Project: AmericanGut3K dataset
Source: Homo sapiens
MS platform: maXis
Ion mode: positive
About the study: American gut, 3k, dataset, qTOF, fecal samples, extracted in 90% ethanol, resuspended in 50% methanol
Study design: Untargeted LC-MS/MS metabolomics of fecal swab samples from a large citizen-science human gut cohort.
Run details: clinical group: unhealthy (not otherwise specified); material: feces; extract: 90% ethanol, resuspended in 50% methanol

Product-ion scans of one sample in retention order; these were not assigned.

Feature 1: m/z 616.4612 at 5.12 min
117.0889	44
131.0695	35
208.9264	32
227.9281	33
228.9099	29
229.9216	49
233.1755	26
241.9476	29
243.9420	36
245.9368	100
247.9339	46
248.9164	36
269.9395	64
287.9464	36
288.9286	25
289.9430	84
290.9296	30
311.9503	31
329.9554	30
331.9528	46
365.3203	55
383.3307	79
384.3418	32
393.9678	35
401.3410	50
413.9818	31
415.9743	58
455.9861	27
475.9908	48
477.9946	35
540.0072	68
558.0161	49
559.3654	34
595.3969	28
599.4425	65
616.4701	84

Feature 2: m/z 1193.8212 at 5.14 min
337.2543	2
355.2637	3
356.2658	2
373.2752	4
374.2795	2
391.2859	6
392.2872	3
408.3144	3
413.2668	100
414.2697	28
415.2759	4
416.2772	1
429.2325	1
431.2749	3
447.2430	2
608.4083	3
608.9027	2
609.4050	1
614.4041	2
614.9014	1
799.5928	1
800.5441	1
801.0558	1
803.5430	24
804.0471	2
804.5471	13
805.5496	4
996.1799	1
996.6695	1
1193.8134	1

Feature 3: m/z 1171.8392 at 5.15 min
99.0474	1
173.1357	1
185.1302	2
191.1412	1
199.1506	3
207.1386	2
213.1644	1
241.1602	2
241.1982	2
245.1871	2
247.1707	1
255.2147	1
259.1751	3
261.1861	3
263.1971	1
275.1989	1
277.1787	2
319.2411	3
337.2530	32
338.2567	7
355.2634	79
356.2668	18
357.2713	5
373.2748	79
374.2768	26
375.2793	5
391.2845	100
392.2873	22
393.2838	5
413.2682	4
781.5622	69
781.9699	1
782.5624	29
783.4767	2
783.5703	9
784.5748	4

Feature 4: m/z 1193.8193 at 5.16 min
114.9324	2
355.2657	3
370.7612	1
373.2719	3
374.2747	2
375.2798	1
391.2798	3
392.2884	2
408.3127	1
409.3230	1
413.2670	100
414.2712	17
415.2689	3
431.2784	2
432.2086	1
454.2947	2
608.4108	1
608.8752	1
612.2913	1
799.5718	1
803.5421	29
804.0597	1
804.5449	12
805.5486	6
995.6995	1
1193.8024	2

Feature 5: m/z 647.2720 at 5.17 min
110.0676	4
136.0768	4
147.0846	4
152.1035	5
165.1064	4
183.1052	6
199.1491	4
205.0983	9
229.0974	5
234.9651	5
238.1240	4
240.1266	4
241.9924	4
255.1419	4
256.1330	4
267.1118	5
284.1156	5
299.1388	41
300.1422	9
301.1133	9
313.1564	14
314.1691	4
325.2809	10
327.1319	5
342.1343	4
343.1360	6
351.2338	5
405.1444	4
425.1644	5
441.1543	5
443.1815	5
444.1757	4
494.2429	4
567.7258	5
644.0043	15
647.2702	100

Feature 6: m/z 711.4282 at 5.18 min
86.0971	6
119.0832	7
192.1224	7
254.2060	11
313.2894	8
319.6748	7
321.1755	6
323.1686	7
337.1535	6
343.1371	7
356.2658	6
364.2145	6
376.7174	8
391.2890	12
392.2858	11
394.3016	6
413.2678	100
414.2667	28
415.1909	6
415.2734	6
430.2422	10
431.2785	13
462.3311	9
471.2261	7
472.2036	6
509.3053	8
535.3793	6
570.8188	7
578.3425	6
591.3593	10
629.3235	6
645.3048	6
683.8248	7
689.0045	6
708.3658	8
709.4887	11

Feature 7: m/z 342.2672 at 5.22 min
77.0045	26
83.0592	8
83.0860	9
85.0270	42
95.0096	7
125.0057	10
131.0825	8
169.1056	10
188.1132	10
208.0468	9
211.1468	7
217.0861	6
221.1511	15
229.1145	8
241.2333	7
247.2343	7
264.1614	7
278.2060	6
283.1896	29
299.1617	5
300.1703	8
309.2285	6
311.1949	7
317.1748	12
318.1279	6
318.1808	7
319.1757	8
321.2884	6
323.2103	8
325.2222	10
325.2564	25
326.2631	7
333.2339	7
340.1739	5
340.2508	7
342.2628	100

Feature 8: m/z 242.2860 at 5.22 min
85.1013	7
123.1230	7
167.0296	8
173.0580	5
179.1788	4
181.1542	4
183.1751	5
198.2196	5
230.1112	4
242.2835	100

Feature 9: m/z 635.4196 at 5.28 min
135.1175	17
141.0173	49
151.0752	30
175.0768	12
175.1421	12
177.0378	12
191.1039	12
203.1856	13
215.1832	18
216.1813	10
217.0853	19
217.1939	15
219.2102	17
221.1898	36
229.1973	11
275.2964	11
291.0804	10
292.7332	11
313.2731	60
314.2762	10
321.1513	18
324.2568	14
338.1666	10
378.1441	10
383.3256	11
423.3617	100
441.3169	18
441.3720	73
442.3839	45
443.3769	15
444.3210	11
459.3442	11
462.3222	25
463.3199	16
576.2178	12
599.3911	22

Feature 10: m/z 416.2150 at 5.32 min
111.0422	1
119.0852	100
120.0887	11
129.0535	2
133.0635	1
135.0795	16
136.0836	2
147.0661	1
281.1362	3
416.2119	2

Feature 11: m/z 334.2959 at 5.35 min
86.0622	1
88.0775	1
94.0426	1
104.0696	1
122.1023	1
129.0918	1
132.1053	2
132.9572	1
133.0879	1
137.1293	1
162.1081	1
166.1067	2
177.1662	1
181.1291	1
187.1401	1
190.1236	1
198.2188	1
207.1007	1
212.2267	1
227.2477	1
233.1095	1
242.2478	22
243.2527	6
244.2543	1
246.2395	1
253.0492	1
279.2065	1
286.2448	1
286.2751	6
287.2761	2
302.6715	2
316.2790	2
319.0630	1
329.1642	1
332.2143	1
334.2955	100

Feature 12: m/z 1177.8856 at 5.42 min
161.1338	1
175.1484	2
181.1219	1
195.1394	1
201.1639	1
215.1803	2
221.1554	1
235.1702	1
243.2134	1
247.1707	1
275.2006	2
339.2686	3
357.2793	100
358.2823	27
359.2856	3
375.2895	10
376.2942	2
393.3001	2
749.5720	2
750.5784	1
767.5824	2
768.5842	1
785.5923	33
786.5950	16
787.5964	4

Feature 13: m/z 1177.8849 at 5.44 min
161.1319	1
175.1485	2
181.1247	1
195.1365	2
201.1648	2
203.1792	1
215.1790	2
221.1596	1
243.2077	1
247.1702	1
275.2017	3
301.2133	1
321.2608	1
339.2678	3
357.2794	100
358.2812	26
359.2857	3
375.2903	12
376.2926	3
393.3001	2
749.5762	2
767.5756	2
785.5911	39
786.5945	21
787.6000	5

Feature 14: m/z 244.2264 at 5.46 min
81.0701	11
85.0275	9
85.1028	9
109.0951	7
132.9628	10
133.0730	8
179.0475	6
183.1748	15
189.1130	7
207.1713	6
209.1986	7
210.8091	10
211.1061	8
227.2073	14
244.2246	100

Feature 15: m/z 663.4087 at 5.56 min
173.1005	8
175.1105	11
191.0853	10
213.1444	10
266.1168	11
297.1240	10
313.1605	13
315.0906	11
327.2441	8
329.1518	28
330.1525	14
332.1711	8
333.1038	13
336.1649	8
339.2922	16
349.1834	17
351.1871	9
353.1921	7
355.2754	11
357.1480	9
383.2437	8
485.3649	24
486.3665	10
487.3718	100
488.3770	24
543.2573	7
558.0530	7
588.2666	7
591.6049	7
628.2751	13
628.6947	9
643.3774	9
653.2537	8
661.2828	15
661.3854	15
663.4097	64

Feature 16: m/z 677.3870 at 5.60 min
128.0603	4
131.0684	5
165.0938	8
173.0160	5
179.0765	4
191.1072	6
213.2562	4
217.0357	4
225.0718	5
229.0943	4
230.2609	5
251.1194	5
289.8500	6
296.9911	4
339.1828	5
349.1821	16
350.1912	6
351.1935	4
353.2998	8
419.2380	4
420.2496	4
461.3741	8
483.3333	14
484.3451	11
501.3542	100
502.2838	5
502.3585	19
503.3643	10
504.3055	5
593.2885	4
639.0715	5
642.3901	4
657.1392	4
673.6960	6
675.3359	5
677.3906	80

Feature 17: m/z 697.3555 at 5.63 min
106.8851	6
111.0831	8
113.0588	5
168.1025	7
179.1056	5
205.0088	5
212.9775	5
228.1860	7
233.1642	6
258.2507	6
280.0866	8
313.2821	6
334.0972	6
350.1845	7
357.1515	6
370.1753	14
371.1631	100
372.1534	5
373.1635	6
386.1580	6
389.1870	5
393.2081	5
411.3586	6
491.3062	6
515.2646	5
544.3278	6
548.9111	5
582.3246	6
601.3268	5
608.5865	7
617.8886	5
620.8951	7
649.2808	7
691.3747	7
693.4786	9
694.4229	7

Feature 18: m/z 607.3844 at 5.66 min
102.0686	7
131.0521	6
141.0146	6
151.0759	100
152.0796	14
165.0902	33
166.0965	6
175.0783	15
175.1141	7
177.0423	6
178.1258	10
189.0904	7
191.1092	23
192.1053	9
193.1212	7
205.1210	8
216.0837	10
217.0811	10
217.1192	11
219.1389	6
221.1171	12
232.1336	7
241.2143	8
249.2590	10
255.1676	7
293.2868	6
327.1458	6
395.3324	7
413.3404	15
414.3419	11
429.3174	8
429.3603	10
431.3490	90
432.3532	38
589.3770	6
607.3878	18

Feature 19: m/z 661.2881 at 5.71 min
101.0699	4
147.1204	3
168.0771	4
207.1115	5
227.1205	6
229.1011	6
236.0999	6
241.1336	4
245.2057	4
255.1171	8
256.1169	6
271.1437	3
285.1569	6
297.1190	6
298.1295	4
300.1470	7
302.1393	4
313.1557	31
314.1561	15
315.1310	4
315.2011	4
317.1174	4
329.1546	7
340.1365	6
341.1550	4
342.1526	5
404.2716	4
439.1538	4
455.1811	10
457.1994	11
561.3963	4
587.3132	5
599.3100	5
646.3763	4
659.3836	3
661.2875	100

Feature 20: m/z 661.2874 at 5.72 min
109.0654	6
119.0885	5
144.0827	7
147.1142	7
148.0743	7
190.0830	8
198.9937	5
209.9510	6
210.8706	5
225.1029	10
227.1172	8
227.1752	11
239.1207	9
240.1575	6
252.0855	5
254.1424	6
269.1255	8
283.2108	5
284.1152	7
313.1198	7
313.1534	53
314.1563	20
315.1008	6
317.1343	6
329.1484	18
341.1498	15
383.1658	6
427.1820	7
457.1938	10
465.2766	6
528.2599	6
529.2437	6
562.3986	6
583.4459	11
659.3969	11
661.2820	100

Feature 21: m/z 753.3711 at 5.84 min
111.1153	11
121.0591	10
133.0999	8
157.1026	9
159.1200	8
171.1188	17
184.0763	10
199.0939	8
221.1418	32
314.2247	8
336.2073	9
353.2343	8
455.2398	8
515.3071	9
573.2978	11
574.3271	10
633.3051	11
635.3018	20
637.0372	8
651.2748	9
691.3270	12
693.3487	20
694.3481	20
694.3839	13
695.3040	15
696.3230	15
697.3674	16
702.9305	11
731.3211	11
749.2133	8
749.9518	10
750.3943	8
751.2920	9
751.3674	34
751.4318	10
753.3682	100

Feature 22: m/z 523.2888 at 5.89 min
85.1004	9
116.0733	9
119.0839	14
121.0999	15
135.0855	12
136.0783	10
144.0736	11
147.1220	28
174.1357	12
202.9090	13
203.1788	56
204.1878	11
217.8563	10
221.1537	11
235.1446	10
249.2684	10
263.1985	23
298.1747	9
343.2390	13
345.2080	12
371.1920	10
403.2368	15
405.2213	20
415.1860	22
435.2054	9
445.2345	10
445.2713	9
463.2629	31
464.2712	23
465.2524	38
466.2561	13
475.1831	9
499.1642	9
521.2740	58
521.3349	10
523.2829	100

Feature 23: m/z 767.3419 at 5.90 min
85.0991	9
115.0773	12
129.0680	10
141.0204	9
155.0851	8
168.0722	9
177.1123	10
277.1979	8
296.2959	9
313.2806	11
324.7675	10
325.1975	9
332.2191	9
396.1623	9
418.8188	9
467.2424	24
498.2628	8
519.7380	11
527.2542	19
528.2672	8
529.3438	7
535.8257	8
539.4029	8
554.4172	7
575.3256	7
582.3447	8
585.8022	10
647.3150	18
688.4249	9
707.3199	12
708.3394	11
743.3166	8
758.0085	8
765.3922	16
765.4728	11
767.3466	100

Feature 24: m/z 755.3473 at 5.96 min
109.1052	3
121.1034	4
129.0729	3
133.1004	4
141.0739	2
143.0846	3
145.1020	5
153.1448	2
157.1034	3
159.1181	3
165.0957	3
183.1158	5
197.1302	5
226.1487	4
253.1974	19
254.1963	5
255.2043	2
313.2091	3
395.2225	3
410.3509	3
453.2605	3
455.2410	5
483.1588	3
515.2374	3
573.3091	4
575.2650	3
635.3087	13
636.3185	5
693.3661	3
695.3300	20
696.3357	8
752.4054	7
753.1073	3
753.3665	14
753.4977	100
755.3478	84

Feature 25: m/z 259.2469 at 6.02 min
86.0612	6
91.0590	3
146.0877	6
212.2417	15
214.2387	6
230.2484	100
231.2166	3
231.2560	16
240.2347	41
241.2357	8
255.1541	4
257.2217	6
259.2485	28

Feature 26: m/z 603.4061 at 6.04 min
95.0834	11
119.0890	9
130.0435	7
131.0878	13
133.0881	10
135.1139	10
145.1028	10
147.1147	8
165.0876	19
175.1342	9
176.1633	9
177.1110	10
179.1436	10
187.1455	9
211.1510	8
212.1550	7
217.1291	8
229.1963	25
230.1960	13
241.2036	10
279.8169	8
289.2154	7
301.2166	9
307.2197	9
341.3062	12
407.2870	9
409.2608	7
414.2763	10
427.2603	8
470.2852	15
529.2962	36
547.2900	10
556.3468	16
601.3443	9
601.3828	8
603.4077	100

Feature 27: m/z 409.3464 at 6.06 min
84.0808	17
116.9550	3
120.0892	3
129.1017	2
130.0844	10
147.1119	5
148.1179	2
185.0270	3
197.1395	3
225.1676	3
240.0362	2
242.9871	2
301.1786	2
309.1049	2
325.2054	2
326.1407	2
346.3080	3
347.3143	2
371.2963	2
372.0414	3
394.3023	3
403.3977	2
407.3213	2
409.3439	100

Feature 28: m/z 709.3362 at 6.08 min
87.0439	20
120.8877	7
176.1497	7
177.0945	8
210.1233	9
214.1174	7
225.1606	7
226.1223	8
277.2101	9
285.2605	6
287.1472	14
309.1919	7
311.0662	7
349.2217	10
385.1863	13
387.2481	8
439.2515	7
469.2617	9
470.2726	7
509.2605	7
530.2756	8
589.2897	9
590.3020	9
591.0300	7
607.7475	9
649.3198	10
650.3281	13
651.3230	12
652.3558	7
704.3577	7
705.3732	8
705.4304	10
705.4900	8
707.3716	17
707.5210	7
709.3416	100

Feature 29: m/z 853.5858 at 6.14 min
85.0995	2
97.0801	2
101.0749	2
109.1069	3
117.0887	3
131.0874	2
133.0869	4
157.1080	2
173.0826	2
182.1087	2
184.0735	2
185.0926	2
197.1333	5
233.1438	2
385.1856	2
435.2508	2
517.2679	2
531.2975	2
555.3179	3
608.6808	2
640.3669	2
673.3447	2
769.2549	2
791.3615	2
793.3635	3
794.3892	3
797.3983	3
808.7524	3
846.1310	2
849.6237	3
850.0163	2
850.6431	2
851.0399	2
851.0974	2
851.5002	4
853.5856	100

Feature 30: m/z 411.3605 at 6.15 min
84.0797	43
97.0882	4
107.0833	3
129.0940	6
130.0870	38
147.1156	5
161.0597	3
175.1214	6
206.1402	7
253.1349	4
289.2080	6
347.3309	5
348.3259	9
365.3594	5
382.1651	6
394.1490	4
395.2239	5
406.8535	3
409.2754	7
409.3091	6
409.3382	4
411.3604	100

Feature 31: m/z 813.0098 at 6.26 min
87.0456	5
89.0592	32
117.0922	4
121.0641	7
127.1488	5
131.0714	4
133.0867	32
144.0758	4
146.0933	6
147.0811	3
149.0945	3
155.0985	5
165.0929	4
166.0902	8
175.0993	4
177.1127	21
190.1186	3
199.1278	5
221.1356	16
243.1527	7
247.2067	17
265.1637	12
291.2318	20
309.1904	3
335.2545	3
353.2246	5
451.2316	3
772.4357	4
772.9379	3
802.0233	7
804.4944	7
805.4966	6
810.5369	38
811.0338	39
811.4010	4
813.0104	100

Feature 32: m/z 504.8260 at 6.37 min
85.1031	52
89.0588	75
90.0665	13
121.0661	23
124.0784	23
127.1478	63
133.0872	100
144.0774	14
155.0970	20
165.0903	28
166.0905	61
173.0931	14
177.1143	64
209.1176	20
210.1212	15
221.1405	37
243.1220	18
247.2084	37
254.1407	44
289.1919	17
291.2314	54
311.1983	16
333.2205	16
355.2394	14
375.1913	19
433.7481	44
451.2220	21
495.2488	18
496.3075	27
496.8103	28
497.3184	25
503.3060	15
504.8273	63

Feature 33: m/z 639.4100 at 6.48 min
89.0582	2
133.0848	1
135.1149	1
140.0786	1
145.0996	1
147.0808	1
150.0982	1
165.0912	1
170.0908	1
177.1132	2
186.0909	1
199.0906	2
201.1690	1
227.1261	1
247.2085	1
248.2145	1
287.1421	1
303.1357	1
315.2701	1
377.2372	1
399.2583	2
419.2268	1
442.3687	1
457.2896	1
459.2665	2
519.2939	2
553.2933	2
565.8293	1
577.3491	1
579.3137	3
580.3158	1
615.0319	1
636.4550	2
637.3507	5
637.4020	1
639.4075	100

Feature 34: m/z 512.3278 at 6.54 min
85.0945	3
89.0604	14
99.1160	3
117.0909	3
133.0854	10
144.0777	4
166.0905	9
169.1968	4
175.0966	3
177.1107	9
188.1024	6
210.1142	7
232.1247	4
254.1520	3
257.2464	2
276.1505	2
294.2034	6
301.2679	4
316.7297	2
333.1823	2
338.2299	3
338.7362	4
343.2220	3
417.2468	6
419.2279	3
421.2280	2
501.3286	7
501.8360	4
502.3416	3
503.3212	4
504.3380	3
509.3294	5
509.8431	2
510.3527	7
512.3259	100

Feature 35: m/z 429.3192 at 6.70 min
109.1016	1
137.0964	1
165.0916	14
166.0942	2
205.1235	1
429.3185	100

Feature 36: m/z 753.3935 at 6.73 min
104.1080	5
121.0987	6
124.0823	6
146.0980	5
159.1149	6
163.1466	5
171.0162	6
187.1525	5
188.1165	5
195.9564	6
215.1850	7
228.1822	5
292.2348	6
302.2949	5
311.2714	8
344.7480	6
513.3177	7
514.3449	6
517.3662	7
572.3441	7
573.3329	10
633.3667	20
652.1016	8
667.3766	8
690.4073	10
691.4196	7
693.3701	17
694.3831	18
695.3983	9
716.7625	6
723.4918	7
749.3973	7
750.1400	11
750.4125	12
751.4293	40
751.5202	100

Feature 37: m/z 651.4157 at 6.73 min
89.0584	40
119.0507	14
133.0884	15
135.1024	9
145.1084	9
151.0767	10
164.1029	16
166.0904	10
167.1017	12
173.0794	10
174.1383	11
222.1463	9
243.1496	24
243.2877	10
253.1965	12
268.2168	12
289.1918	11
295.6946	12
333.1862	10
353.3175	10
411.2495	9
444.3057	10
487.3171	10
502.2983	14
523.3872	10
531.3408	10
588.3293	11
591.3258	10
593.3192	15
625.8736	11
630.9211	11
631.3723	11
648.4559	10
648.9218	12
649.4518	52
651.4126	100

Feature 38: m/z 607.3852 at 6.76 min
87.0419	7
89.0597	18
97.1022	5
133.0844	11
144.0797	5
147.0804	5
151.0742	14
165.0907	20
166.0915	7
177.1129	15
217.0823	6
221.1419	4
232.1298	5
243.1517	3
254.1472	6
255.1475	4
265.1673	5
291.0887	3
291.2306	4
301.2339	4
344.2554	4
427.2983	4
505.2969	6
588.4234	4
595.4297	6
596.3965	16
596.8882	10
597.4016	7
604.3814	5
604.4344	6
604.7057	4
604.9066	24
605.1153	6
605.3645	8
605.4149	39
607.3846	100

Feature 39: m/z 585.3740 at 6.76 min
85.0995	6
89.0620	6
90.0636	5
99.1171	7
102.0649	9
133.0846	16
155.1025	7
166.0899	7
169.1239	4
177.1176	18
183.2220	4
221.1411	13
232.1264	4
243.1320	6
247.2121	4
294.9343	4
315.3094	4
316.3039	4
319.9439	4
333.2060	5
385.2165	5
461.2907	4
462.2900	13
483.2854	9
527.2971	5
557.9996	5
574.3844	17
574.8806	9
575.3904	4
579.9399	4
582.3322	24
582.8943	23
583.2618	5
583.3412	9
583.4077	15
585.3698	100

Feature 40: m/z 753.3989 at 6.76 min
89.0563	7
121.1033	8
133.0851	6
149.1180	6
185.1264	5
190.1230	4
232.0986	5
254.1373	4
408.1987	4
432.2309	5
453.2905	12
485.3036	5
485.8419	6
503.3186	4
513.3266	9
514.3221	6
571.3594	6
573.3319	6
573.3635	6
574.3332	7
575.3499	6
620.3663	5
633.3586	7
634.3641	5
665.0760	5
691.3975	7
693.3829	32
694.3843	9
711.3713	5
719.4288	5
721.3853	5
749.4100	5
750.4135	7
751.4221	28
751.5172	39
753.4028	100
